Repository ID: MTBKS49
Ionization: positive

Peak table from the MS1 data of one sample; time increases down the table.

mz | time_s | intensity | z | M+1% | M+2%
658.904 | 289 | 3.7e1 | - | - | -
901.163 | 289 | 3.5e1 | - | - | -
730.087 | 290 | 1.6e2 | - | - | -
358.110 | 290 | 1.6e2 | - | - | -
436.024 | 290 | 1.4e2 | - | - | -
207.413 | 290 | 1.3e2 | - | - | -
207.986 | 290 | 1.3e2 | - | - | -
1418.263 | 290 | 1.2e2 | - | - | -
603.060 | 290 | 1.1e2 | - | - | -
734.090 | 290 | 1.1e2 | - | - | -
392.044 | 290 | 1.0e2 | - | - | -
748.104 | 290 | 1.0e2 | - | - | -
621.079 | 290 | 8.0e1 | - | - | -
743.088 | 290 | 7.9e1 | - | - | -
789.129 | 290 | 7.5e1 | - | - | -
776.089 | 290 | 6.9e1 | - | - | -
1420.262 | 290 | 6.4e1 | - | - | -
415.017 | 290 | 6.3e1 | - | - | -
369.012 | 290 | 6.1e1 | - | - | -
531.034 | 290 | 5.6e1 | - | - | -
623.074 | 290 | 5.4e1 | - | - | -
732.096 | 290 | 4.2e1 | - | - | -
356.015 | 290 | 3.9e1 | - | - | -
236.952 | 290 | 3.7e1 | - | - | -
1075.164 | 290 | 1.6e2 | 1 | 80 | -
325.056 | 290 | 9.8e1 | - | - | -
327.071 | 290 | 6.2e1 | - | - | -
356.071 | 290 | 5.6e1 | - | - | -
443.015 | 290 | 5.0e1 | - | - | -
233.971 | 291 | 1.5e2 | - | - | -
322.213 | 291 | 7.0e1 | - | - | -
763.165 | 291 | 7.5e1 | - | - | -
469.179 | 291 | 6.5e1 | - | - | -
765.167 | 291 | 4.5e1 | - | - | -
297.086 | 291 | 4.3e1 | - | - | -
177.055 | 292 | 1.7e2 | - | - | -
365.171 | 292 | 6.5e1 | - | - | -
251.185 | 292 | 4.2e1 | - | - | -
408.018 | 292 | 3.7e1 | - | - | -
273.166 | 292 | 3.9e1 | - | - | -
186.968 | 293 | 8.1e1 | - | - | -
595.165 | 293 | 3.7e1 | - | - | -
435.026 | 294 | 1.6e2 | - | - | -
531.029 | 294 | 1.0e2 | - | - | -
431.031 | 294 | 8.9e1 | - | - | -
439.026 | 294 | 4.3e1 | - | - | -
437.011 | 295 | 5.8e1 | - | - | -
572.035 | 295 | 1.6e2 | - | - | -
749.090 | 295 | 6.4e1 | - | - | -
691.208 | 295 | 4.3e1 | - | - | -
571.030 | 296 | 1.5e2 | - | - | -
751.068 | 296 | 1.1e2 | - | - | -
499.982 | 296 | 8.5e1 | - | - | -
118.070 | 296 | 7.4e1 | - | - | -
318.965 | 296 | 6.7e1 | - | - | -
184.045 | 296 | 3.7e1 | - | - | -
191.083 | 296 | 3.7e1 | - | - | -
200.018 | 297 | 1.6e2 | - | - | -
458.989 | 297 | 1.5e2 | - | - | -
583.067 | 297 | 1.4e2 | - | - | -
235.969 | 297 | 1.3e2 | - | - | -
234.965 | 297 | 1.2e2 | - | - | -
446.959 | 297 | 1.2e2 | - | - | -
578.035 | 297 | 1.1e2 | - | - | -
277.962 | 297 | 9.9e1 | - | - | -
137.993 | 297 | 8.8e1 | - | - | -
236.958 | 297 | 7.8e1 | - | - | -
204.993 | 297 | 5.1e1 | - | - | -
448.956 | 297 | 1.1e2 | - | - | -
146.998 | 297 | 6.8e1 | - | - | -
139.990 | 297 | 5.9e1 | - | - | -
269.934 | 297 | 5.8e1 | - | - | -
251.962 | 297 | 4.5e1 | - | - | -
100.960 | 297 | 3.7e1 | - | - | -
194.032 | 297 | 3.6e1 | - | - | -
366.996 | 298 | 7.2e1 | - | - | -
285.934 | 298 | 4.6e1 | - | - | -
1060.419 | 299 | 1.6e2 | 1 | 66 | -
287.059 | 299 | 4.8e1 | - | - | -
737.309 | 299 | 4.1e1 | - | - | -
573.276 | 300 | 1.7e2 | 1 | 36 | -
736.315 | 300 | 8.9e1 | - | - | -
543.205 | 300 | 6.6e1 | - | - | -
128.953 | 300 | 4.6e1 | - | - | -
142.991 | 300 | 4.0e1 | - | - | -
559.164 | 300 | 3.7e1 | 2 | 86 | -
561.219 | 300 | 9.1e1 | - | - | -
617.139 | 300 | 7.0e1 | - | - | -
182.964 | 301 | 5.1e1 | - | - | -
355.118 | 302 | 9.1e1 | 1 | 23 | -
563.071 | 302 | 7.1e1 | 1 | 51 | -
536.000 | 302 | 5.6e1 | - | - | -
951.130 | 302 | 4.4e1 | - | - | -
1060.431 | 302 | 3.6e1 | - | - | -
397.993 | 303 | 9.8e1 | 1 | 42 | -
661.014 | 303 | 9.0e1 | - | - | -
544.052 | 303 | 8.8e1 | - | - | -
441.019 | 303 | 6.8e1 | - | - | -
505.029 | 303 | 6.6e1 | - | - | -
956.143 | 303 | 5.3e1 | - | - | -
